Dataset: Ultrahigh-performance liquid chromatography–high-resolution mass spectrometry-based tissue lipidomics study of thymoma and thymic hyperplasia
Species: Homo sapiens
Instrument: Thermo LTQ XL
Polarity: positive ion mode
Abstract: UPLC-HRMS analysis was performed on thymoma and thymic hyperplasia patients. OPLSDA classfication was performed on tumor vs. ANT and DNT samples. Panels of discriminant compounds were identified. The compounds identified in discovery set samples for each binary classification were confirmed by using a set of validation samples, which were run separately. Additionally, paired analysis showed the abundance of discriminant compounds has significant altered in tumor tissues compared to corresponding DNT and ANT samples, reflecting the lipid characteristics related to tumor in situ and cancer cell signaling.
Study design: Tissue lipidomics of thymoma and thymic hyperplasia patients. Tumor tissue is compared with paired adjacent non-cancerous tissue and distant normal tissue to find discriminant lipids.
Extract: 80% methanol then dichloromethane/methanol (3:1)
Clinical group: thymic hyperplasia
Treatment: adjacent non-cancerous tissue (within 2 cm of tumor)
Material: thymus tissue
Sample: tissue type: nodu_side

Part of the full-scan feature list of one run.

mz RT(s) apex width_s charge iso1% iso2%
875.735 1013 5.0e4 4 - - -
384.331 1013 2.3e4 11 - - -
103.093 1013 1.2e4 8 - - -
874.687 1013 2.6e4 4 - - -
384.321 1013 1.5e4 12 - - -
828.714 1014 1.4e4 17 - - -
618.502 1014 1.2e4 7 - - -
810.755 1015 9.3e4 12 1 58 18
915.818 1015 4.2e4 8 1 89 -
875.838 1015 4.1e4 4 - - -
848.821 1015 2.0e4 7 - - -
917.834 1016 3.3e4 10 - - -
485.466 1017 1.1e4 12 - - -
876.721 1021 5.3e4 6 1 76 28
876.899 1021 4.8e4 8 1 67 -
273.494 1021 1.8e4 12 - - -
876.574 1021 1.3e4 10 - - -
877.089 1021 1.2e4 6 2 110 -
199.994 1022 3.0e4 8 - - -
920.825 1022 1.8e4 15 1 81 -
918.821 1022 1.5e4 7 - - -
385.341 1022 1.3e4 12 - - -
877.643 1022 1.3e4 6 - - -
877.753 1022 7.7e4 4 - - -
198.115 1022 5.6e4 8 - - -
219.203 1022 4.3e4 11 2 19 -
877.707 1022 4.1e4 5 1 37 -
905.856 1022 3.9e4 13 - - -
877.941 1022 3.1e4 6 - - -
338.333 1022 2.9e4 6 - - -
100.650 1022 2.8e4 12 - - -
338.328 1022 2.7e4 7 - - -
219.454 1022 2.5e4 10 - - -
876.597 1022 2.3e4 7 3 165 -
429.519 1022 2.1e4 14 - - -
225.707 1022 2.1e4 11 - - -
877.616 1022 1.5e4 9 3 117 -
947.845 1022 1.5e4 11 - - -
876.558 1022 1.5e4 8 2 130 -
944.857 1022 1.4e4 7 - - -
872.721 1022 1.3e4 14 - - -
876.535 1022 1.2e4 8 2 162 -
877.885 1023 3.6e4 11 - - -
1047.868 1023 1.9e4 8 - - -
966.415 1023 1.8e4 5 - - -
603.478 1023 1.5e4 5 - - -
618.507 1023 1.3e4 5 - - -
577.487 1023 1.3e4 11 - - -
578.491 1023 1.2e4 6 - - -
877.175 1023 1.1e4 8 - - -
907.770 1024 8.5e4 15 1 70 26
877.766 1024 7.4e4 11 1 44 -
902.848 1024 7.0e4 11 1 65 -
902.775 1024 6.0e4 11 1 63 -
855.741 1024 3.7e4 15 1 69 -
850.749 1024 3.0e4 11 1 44 -
858.791 1024 2.8e4 9 - - -
850.816 1024 2.7e4 12 - - -
103.205 1024 2.4e4 9 - - -
877.925 1024 2.2e4 10 - - -
832.776 1024 1.8e4 8 1 59 -
876.621 1024 1.5e4 12 3 138 -
933.856 1024 1.4e4 22 - - -
960.893 1024 1.3e4 10 1 57 -
946.841 1024 1.2e4 13 - - -
241.606 1024 1.1e4 5 - - -
923.744 1025 5.6e4 15 1 78 -
384.358 1025 3.9e4 55 - - -
384.335 1025 3.7e4 45 - - -
902.750 1025 2.7e4 11 1 43 -
199.989 1025 2.1e4 5 - - -
877.188 1025 1.4e4 9 - - -
876.979 1025 1.4e4 12 - - -
884.804 1025 1.3e4 8 1 77 -
603.498 1025 1.2e4 8 - - -
875.764 1025 1.1e4 7 - - -
882.758 1026 1.0e5 16 - - -
198.118 1026 4.0e4 4 - - -
899.738 1026 2.9e4 10 - - -
871.715 1026 2.1e4 12 - - -
851.751 1026 1.4e4 10 - - -
850.843 1026 1.3e4 7 - - -
1048.873 1026 1.3e4 15 - - -
384.373 1026 1.2e4 5 - - -
199.991 1027 2.9e4 6 - - -
859.793 1027 2.2e4 7 - - -
954.847 1028 4.5e4 15 1 76 -
429.509 1028 1.6e4 11 - - -
866.808 1029 3.1e4 14 1 29 -
980.863 1029 1.4e4 15 1 74 -
916.830 1030 6.4e4 12 1 61 -
876.941 1030 2.0e4 7 - - -
756.667 1030 2.1e4 16 1 61 -
877.741 1030 1.6e4 6 - - -
877.772 1031 3.5e4 5 - - -
902.782 1031 2.3e4 5 - - -
838.786 1032 6.6e4 13 1 60 -
896.717 1032 1.4e4 9 - - -
384.337 1033 2.9e4 25 1 34 -
944.860 1033 1.3e4 7 - - -
799.967 1033 1.1e4 5 - - -
853.726 1033 1.1e4 8 - - -
187.126 1034 1.4e4 20 - - -
384.365 1036 1.9e4 11 - - -
103.541 1037 1.9e4 5 - - -
904.770 1037 1.5e4 6 1 59 -
935.802 1037 1.2e4 13 - - -
904.906 1037 1.1e4 6 - - -
103.429 1038 4.4e4 7 - - -
956.862 1038 4.1e4 14 1 66 -
199.990 1038 1.8e4 7 - - -
905.889 1038 1.2e4 5 - - -
909.786 1039 7.7e4 13 1 55 17
100.762 1039 5.4e4 6 - - -
925.761 1039 5.2e4 8 1 55 -
198.114 1039 2.5e4 12 - - -
899.746 1039 2.2e4 13 - - -
861.809 1039 1.7e4 7 - - -
878.778 1039 1.5e4 6 - - -
905.796 1039 1.4e4 5 - - -
878.865 1039 1.2e4 8 1 56 -
429.495 1039 1.1e4 13 - - -
883.772 1040 3.7e4 9 1 63 -
878.854 1040 1.4e4 10 1 46 -
834.791 1040 1.3e4 19 - - -
853.805 1041 5.8e4 9 1 30 -
860.805 1041 1.6e4 11 - - -
900.750 1041 1.1e4 7 1 46 -
904.803 1042 1.7e4 7 - - -
385.340 1042 1.2e4 27 - - -
876.775 1042 1.2e4 9 - - -
429.373 1044 3.9e4 27 - - -
862.822 1044 1.7e4 10 - - -
836.805 1045 1.4e4 8 1 55 -
918.846 1046 3.9e4 12 1 82 14
888.835 1046 1.2e4 8 1 54 -
893.835 1047 3.0e4 13 1 27 -
198.116 1047 1.9e4 11 - - -
384.337 1048 3.2e4 11 - - -
199.996 1048 1.2e4 7 - - -
867.820 1049 1.2e4 13 - - -
384.324 1050 1.4e4 18 - - -
338.327 1050 1.4e4 16 - - -
384.336 1053 3.2e4 7 - - -
958.878 1054 4.7e4 12 1 64 -
880.832 1055 6.6e4 10 1 52 17
198.120 1055 1.5e4 3 - - -
894.847 1061 1.6e4 15 1 63 -
384.371 1061 1.3e4 17 - - -
920.862 1063 3.0e4 12 1 65 -
946.878 1064 1.5e4 12 - - -
429.375 1065 1.9e4 5 - - -
960.894 1068 4.6e4 11 1 68 30
909.866 1068 2.2e4 12 - - -
934.879 1069 5.3e4 11 1 60 -
986.909 1069 1.3e4 11 1 71 -
384.338 1072 2.3e4 9 - - -
